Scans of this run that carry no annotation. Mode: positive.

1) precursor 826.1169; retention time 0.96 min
(188.071 24)  (189.075 4)  (205.098 13)  (622.028 100)  (623.032 14)

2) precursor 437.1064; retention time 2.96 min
(108.045 12)  (124.088 30)  (156.014 26)  (186.031 9)  (204.045 33)  (205.042 8)  (213.111 8)  (215.129 7)  (279.092 67)  (280.095 9)  (298.063 9)  (317.038 14)  (335.049 27)  (353.059 48)  (371.070 100)  (372.074 15)  (373.074 11)  (392.153 8)

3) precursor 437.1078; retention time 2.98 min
(124.088 31)  (156.013 25)  (186.033 9)  (204.046 50)  (279.093 51)  (280.089 6)  (281.088 7)  (298.065 12)  (301.072 5)  (303.078 6)  (317.040 7)  (335.049 27)  (336.046 7)  (353.060 34)  (371.070 100)  (372.071 15)  (373.070 6)  (374.064 6)

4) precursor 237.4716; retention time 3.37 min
(133.012 4)  (150.039 5)  (160.021 2)  (165.026 16)  (166.031 4)  (178.033 100)  (179.035 18)  (180.029 7)  (195.059 11)

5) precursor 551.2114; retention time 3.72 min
(153.062 2)  (157.026 2)  (198.061 4)  (259.101 2)  (286.092 10)  (287.101 62)  (288.106 16)  (289.116 11)  (492.181 2)  (551.211 100)

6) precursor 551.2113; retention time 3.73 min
(108.043 3)  (153.065 3)  (157.027 5)  (198.062 5)  (286.093 12)  (287.101 100)  (288.106 20)  (289.116 11)  (443.113 2)  (492.177 2)  (549.198 2)  (551.212 96)

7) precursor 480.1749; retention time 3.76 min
(108.043 3)  (153.064 5)  (157.024 6)  (166.071 3)  (198.061 10)  (259.107 4)  (287.101 60)  (288.108 34)  (289.114 9)  (290.116 2)  (480.175 100)

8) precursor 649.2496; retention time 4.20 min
(114.056 100)  (150.055 73)  (151.041 26)  (151.063 57)  (152.070 37)  (192.065 89)  (193.073 71)  (204.067 25)  (263.101 29)  (264.111 33)  (265.117 49)  (267.134 35)  (269.080 26)  (312.088 35)  (328.117 29)  (335.034 90)  (337.033 39)  (383.124 29)

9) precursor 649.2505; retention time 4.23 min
(114.056 62)  (150.055 70)  (151.041 47)  (151.062 68)  (152.070 36)  (192.067 100)  (193.074 77)  (263.103 32)  (264.109 30)  (265.118 33)  (267.136 41)  (269.080 21)  (312.086 20)  (325.096 22)  (328.118 29)  (383.125 30)  (397.139 34)  (649.253 19)

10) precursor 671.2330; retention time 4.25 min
(153.060 5)  (214.049 4)  (285.086 7)  (286.096 3)  (287.101 78)  (288.106 22)  (289.117 8)  (407.123 4)  (419.121 2)  (478.157 9)  (479.166 5)  (480.174 4)  (671.231 100)

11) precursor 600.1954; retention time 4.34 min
(157.028 6)  (193.075 6)  (194.079 4)  (214.048 60)  (215.049 9)  (216.063 22)  (217.064 4)  (407.119 11)  (408.124 4)  (409.136 11)  (425.107 4)  (600.194 100)

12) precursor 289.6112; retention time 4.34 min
(122.063 4)  (123.044 15)  (124.053 4)  (135.040 5)  (136.051 8)  (137.027 4)  (137.061 10)  (150.055 28)  (151.063 100)  (152.067 20)  (192.066 21)  (193.074 11)  (223.078 7)  (239.073 8)  (255.065 5)  (268.072 6)  (269.075 4)  (283.083 4)

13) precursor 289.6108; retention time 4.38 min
(122.060 10)  (123.045 22)  (124.052 4)  (132.044 4)  (133.029 9)  (135.043 5)  (136.052 17)  (137.024 4)  (137.060 10)  (147.043 4)  (150.056 26)  (151.063 100)  (152.069 13)  (191.059 5)  (192.067 32)  (193.074 16)  (255.062 5)  (268.075 7)

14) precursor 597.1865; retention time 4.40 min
(157.025 19)  (184.072 11)  (192.066 20)  (193.070 10)  (194.082 7)  (214.049 100)  (215.057 9)  (216.065 83)  (232.057 9)  (288.075 7)  (328.121 10)  (343.121 7)  (385.140 8)  (407.124 26)  (408.128 9)  (409.135 19)

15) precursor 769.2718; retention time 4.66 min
(136.077 16)  (150.055 26)  (151.039 18)  (192.066 100)  (193.072 51)  (194.081 16)  (206.081 55)  (312.087 46)  (324.090 11)  (325.095 19)  (326.103 21)  (328.121 11)  (343.131 18)  (383.125 29)  (384.133 19)  (385.139 44)  (415.150 10)  (517.159 14)

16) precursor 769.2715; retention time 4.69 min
(150.055 24)  (151.041 12)  (151.062 10)  (192.066 100)  (193.073 58)  (194.079 16)  (206.081 48)  (312.087 26)  (324.088 12)  (325.094 17)  (326.102 28)  (328.118 10)  (343.129 22)  (383.125 30)  (384.132 16)  (385.140 39)  (415.150 10)  (517.160 12)

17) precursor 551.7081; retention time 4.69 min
(104.109 5)  (114.057 5)  (124.998 6)  (150.056 14)  (151.041 6)  (151.063 14)  (152.072 11)  (184.074 100)  (185.078 6)  (192.065 11)  (193.072 7)  (258.114 5)  (263.107 5)  (265.120 7)  (283.081 5)  (383.122 4)  (514.296 6)  (534.317 15)

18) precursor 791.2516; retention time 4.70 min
(214.048 35)  (215.052 5)  (216.064 6)  (348.084 5)  (405.105 4)  (407.124 14)  (408.127 4)  (409.136 8)  (598.180 18)  (599.184 10)  (600.184 5)  (713.964 4)  (791.253 100)

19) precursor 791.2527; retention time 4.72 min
(192.069 4)  (193.069 4)  (214.049 53)  (215.052 8)  (216.062 12)  (405.110 6)  (407.122 28)  (408.129 6)  (597.165 4)  (598.183 25)  (599.178 4)  (600.189 11)  (791.253 100)

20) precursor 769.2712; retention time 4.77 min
(150.055 22)  (151.039 19)  (151.062 12)  (192.066 100)  (193.074 55)  (194.080 13)  (206.082 18)  (312.088 9)  (324.087 8)  (325.095 16)  (326.103 27)  (328.119 13)  (342.099 9)  (343.129 16)  (383.125 36)  (384.129 14)  (385.140 21)  (517.159 11)

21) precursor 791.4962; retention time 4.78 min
(183.151 22)  (185.130 65)  (211.147 23)  (214.048 100)  (216.064 23)  (256.167 85)  (257.173 17)  (327.201 36)  (341.253 15)  (405.109 19)  (407.122 39)  (408.124 15)  (598.183 37)  (599.185 20)  (628.399 31)  (628.902 30)  (705.434 15)  (791.492 22)

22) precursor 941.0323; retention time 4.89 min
(136.076 47)  (181.098 29)  (197.129 18)  (211.144 19)  (231.169 19)  (258.108 20)  (292.131 100)  (293.132 18)  (421.174 79)  (422.179 20)  (441.307 39)  (617.290 19)  (730.381 20)  (730.956 23)  (731.457 19)  (825.951 20)  (826.460 21)  (941.036 93)

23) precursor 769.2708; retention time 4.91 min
(150.056 48)  (151.040 13)  (151.061 16)  (192.066 100)  (193.073 44)  (194.079 9)  (282.075 7)  (312.087 9)  (324.088 16)  (325.094 13)  (326.103 19)  (328.118 7)  (342.099 8)  (343.130 9)  (383.124 27)  (384.130 12)  (385.141 14)  (517.163 7)

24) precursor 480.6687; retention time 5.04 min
(123.046 7)  (135.045 8)  (150.055 44)  (151.041 19)  (151.063 100)  (152.071 36)  (192.065 41)  (193.074 61)  (194.080 14)  (267.068 7)  (268.073 16)  (269.080 10)  (312.086 8)  (324.087 8)  (326.102 12)  (327.109 7)  (328.119 10)  (383.123 9)

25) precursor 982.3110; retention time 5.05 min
(151.043 5)  (192.065 5)  (214.051 19)  (216.064 6)  (405.105 9)  (407.118 8)  (408.130 8)  (596.161 22)  (597.164 8)  (598.178 28)  (599.179 10)  (789.241 11)  (790.240 7)  (980.289 11)  (982.312 100)

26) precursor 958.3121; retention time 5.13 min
(150.055 18)  (192.067 100)  (193.072 40)  (194.080 9)  (324.088 19)  (325.091 14)  (326.103 15)  (383.127 38)  (384.130 21)  (385.139 21)  (415.152 13)  (515.146 11)  (517.159 12)  (534.186 10)  (574.177 17)  (576.197 22)  (767.257 16)  (769.270 16)

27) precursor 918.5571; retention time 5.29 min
(169.098 39)  (183.150 30)  (192.067 30)  (268.165 51)  (283.183 36)  (311.167 35)  (339.205 68)  (410.243 100)  (411.248 30)  (424.288 31)  (481.276 50)  (523.321 34)  (552.313 66)  (553.311 32)  (628.900 36)  (678.401 29)  (713.922 32)  (875.537 36)

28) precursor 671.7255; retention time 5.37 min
(150.056 45)  (151.039 13)  (151.062 30)  (152.071 30)  (192.066 100)  (193.074 89)  (194.081 16)  (206.083 14)  (312.086 18)  (324.084 16)  (325.094 8)  (326.098 9)  (327.110 12)  (328.121 12)  (342.104 8)  (349.194 12)  (381.107 9)  (383.126 19)

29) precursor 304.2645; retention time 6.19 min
(95.087 7)  (98.062 10)  (222.182 5)  (236.199 7)  (256.260 8)  (304.265 100)

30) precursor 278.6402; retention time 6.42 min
(86.098 20)  (98.985 15)  (104.109 36)  (125.000 95)  (128.987 11)  (131.002 12)  (136.931 21)  (149.011 15)  (154.942 20)  (165.009 9)  (166.063 16)  (172.954 21)  (180.959 16)  (181.026 16)  (184.075 100)  (198.969 13)  (216.977 16)  (240.100 24)

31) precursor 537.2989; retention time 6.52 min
(86.098 4)  (104.108 34)  (146.983 18)  (184.075 5)  (240.101 2)  (317.178 2)  (335.191 3)  (335.259 14)  (336.263 3)  (437.207 2)  (471.181 5)  (481.233 100)  (482.238 16)  (500.314 6)  (501.316 2)  (507.759 3)  (537.299 3)

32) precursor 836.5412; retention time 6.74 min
(86.098 2)  (146.982 21)  (337.275 14)  (338.281 3)  (359.258 3)  (483.249 56)  (484.251 14)  (485.260 3)  (542.322 100)  (543.326 29)  (544.326 6)

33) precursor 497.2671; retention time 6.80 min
(120.968 8)  (146.000 5)  (184.074 17)  (195.004 8)  (337.209 6)  (337.274 48)  (338.280 8)  (377.270 10)  (439.226 16)  (457.235 100)  (458.236 11)  (473.198 26)  (474.206 10)

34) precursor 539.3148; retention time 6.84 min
(86.097 4)  (104.108 34)  (146.982 19)  (184.073 5)  (337.208 4)  (337.276 15)  (338.280 3)  (439.226 2)  (473.198 5)  (483.249 100)  (484.252 15)  (502.331 5)  (539.312 3)

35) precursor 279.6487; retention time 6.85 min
(86.098 21)  (104.107 35)  (112.991 38)  (124.998 20)  (131.002 34)  (136.930 30)  (154.942 31)  (162.946 26)  (166.061 10)  (172.951 19)  (180.957 21)  (184.074 100)  (185.079 11)  (190.967 8)  (198.967 26)  (216.981 26)  (228.979 15)  (258.041 10)

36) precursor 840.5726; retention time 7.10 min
(146.983 15)  (339.290 8)  (485.264 45)  (486.268 12)  (544.338 100)  (545.341 28)  (546.346 5)

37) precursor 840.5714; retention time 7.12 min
(146.981 16)  (184.074 16)  (339.289 10)  (340.288 3)  (485.262 35)  (486.268 9)  (502.291 4)  (542.332 3)  (544.338 100)  (545.339 32)

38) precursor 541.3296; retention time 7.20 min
(86.098 4)  (104.108 29)  (146.982 16)  (339.290 18)  (340.294 3)  (475.212 3)  (485.265 100)  (486.268 15)  (504.345 5)  (541.328 4)

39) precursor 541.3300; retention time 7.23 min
(86.097 3)  (104.107 32)  (146.982 17)  (184.073 4)  (339.290 17)  (340.300 2)  (475.211 3)  (485.264 100)  (486.268 15)  (504.343 5)  (541.327 4)

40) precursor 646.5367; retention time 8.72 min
(109.103 3)  (121.102 4)  (126.033 3)  (206.191 6)  (208.206 53)  (209.210 9)  (236.239 12)  (308.296 3)  (336.327 15)  (337.332 5)  (500.483 3)  (502.500 82)  (503.502 31)  (504.504 4)  (520.509 100)  (521.512 33)  (522.515 8)  (627.530 5)

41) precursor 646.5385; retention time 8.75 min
(109.102 3)  (121.102 4)  (135.116 4)  (191.180 4)  (206.190 3)  (208.207 62)  (209.211 12)  (236.239 11)  (312.324 3)  (336.325 19)  (337.329 4)  (502.500 89)  (503.503 28)  (504.506 7)  (520.510 100)  (521.513 39)  (522.517 7)  (627.526 4)

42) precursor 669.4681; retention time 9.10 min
(148.017 7)  (184.072 4)  (311.289 3)  (317.212 3)  (319.224 3)  (373.238 5)  (375.259 2)  (376.259 3)  (560.501 6)  (667.462 3)  (667.514 6)  (669.469 100)

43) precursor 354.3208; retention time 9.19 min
(86.097 12)  (96.081 3)  (98.986 3)  (125.000 26)  (184.074 100)  (185.079 6)  (208.205 2)  (236.238 70)  (237.240 14)  (238.243 3)

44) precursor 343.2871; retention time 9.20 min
(86.095 4)  (98.985 3)  (108.079 4)  (125.000 16)  (184.074 100)  (185.077 4)  (206.189 6)  (207.194 3)  (208.204 3)  (234.223 6)  (236.238 44)  (237.240 12)

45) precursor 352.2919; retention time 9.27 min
(82.066 2)  (86.098 4)  (125.000 15)  (184.074 100)  (185.077 6)  (208.207 13)  (236.238 62)  (237.240 12)

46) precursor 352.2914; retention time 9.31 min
(82.067 3)  (86.097 10)  (125.001 12)  (184.074 100)  (185.077 6)  (208.207 22)  (209.212 3)  (236.239 44)  (237.242 8)

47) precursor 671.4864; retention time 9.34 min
(184.074 9)  (222.223 1)  (301.215 1)  (319.224 4)  (320.225 1)  (375.251 5)  (376.252 1)  (668.459 4)  (669.485 2)  (671.485 100)

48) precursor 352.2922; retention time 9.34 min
(82.067 3)  (86.098 5)  (125.001 16)  (184.074 100)  (185.078 5)  (208.207 34)  (209.211 5)  (236.238 40)  (237.243 5)

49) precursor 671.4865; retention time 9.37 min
(184.074 11)  (319.223 2)  (375.253 2)  (668.455 2)  (669.468 7)  (671.485 100)

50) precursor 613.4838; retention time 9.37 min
(131.086 6)  (175.148 12)  (201.166 7)  (206.191 5)  (337.274 6)  (395.308 6)  (595.479 10)  (613.481 100)

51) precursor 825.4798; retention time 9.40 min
(104.107 4)  (146.981 2)  (184.074 27)  (185.079 3)  (206.055 5)  (289.985 3)  (303.984 4)  (305.982 100)  (306.985 13)  (307.982 6)  (540.479 3)  (648.474 5)  (666.474 4)  (667.482 2)  (707.549 6)  (725.561 3)  (823.639 3)  (825.482 31)

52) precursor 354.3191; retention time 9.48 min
(82.066 2)  (86.098 8)  (125.001 21)  (184.074 100)  (185.077 5)  (208.207 42)  (209.209 10)  (236.238 29)  (237.241 6)

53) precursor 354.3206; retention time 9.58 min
(82.065 2)  (86.098 10)  (98.984 3)  (104.108 3)  (124.999 21)  (126.007 2)  (184.074 100)  (185.077 6)  (208.207 43)  (209.211 4)  (210.220 2)  (236.237 35)  (237.244 5)  (284.293 3)  (312.328 4)  (352.364 3)

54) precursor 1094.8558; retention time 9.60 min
(184.074 2)  (496.359 100)  (497.364 30)  (498.365 8)  (499.363 2)  (599.502 3)  (804.550 4)  (1094.853 44)

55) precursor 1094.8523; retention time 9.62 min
(437.284 3)  (496.359 100)  (497.361 26)  (498.358 5)  (1094.851 48)

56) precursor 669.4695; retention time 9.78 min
(184.074 36)  (331.189 5)  (667.456 7)  (669.472 100)

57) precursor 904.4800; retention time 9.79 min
(104.108 5)  (146.984 3)  (184.075 6)  (283.017 3)  (283.998 3)  (303.986 10)  (305.982 100)  (306.983 22)  (307.983 8)  (597.490 7)  (598.499 3)  (599.506 3)  (600.503 3)  (601.517 3)  (603.529 9)  (604.534 4)  (902.480 4)  (904.475 56)

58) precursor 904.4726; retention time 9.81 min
(104.109 5)  (184.074 3)  (284.000 2)  (289.985 5)  (303.987 5)  (305.981 100)  (306.983 22)  (307.987 5)  (597.490 7)  (598.492 5)  (599.502 5)  (601.511 3)  (603.535 8)  (604.536 3)  (759.454 3)  (760.473 2)  (902.474 4)  (904.476 47)

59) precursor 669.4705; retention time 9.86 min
(184.074 17)  (331.190 6)  (333.205 4)  (667.450 11)  (669.469 100)

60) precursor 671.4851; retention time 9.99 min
(184.074 36)  (318.279 5)  (335.219 4)  (389.232 4)  (391.246 5)  (668.454 12)  (668.606 8)  (669.475 14)  (671.488 100)

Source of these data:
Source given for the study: food metagenome
Mass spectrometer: maXis
Sample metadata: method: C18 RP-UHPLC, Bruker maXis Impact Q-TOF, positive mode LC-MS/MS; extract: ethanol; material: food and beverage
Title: Global Foodomics dataset 3500
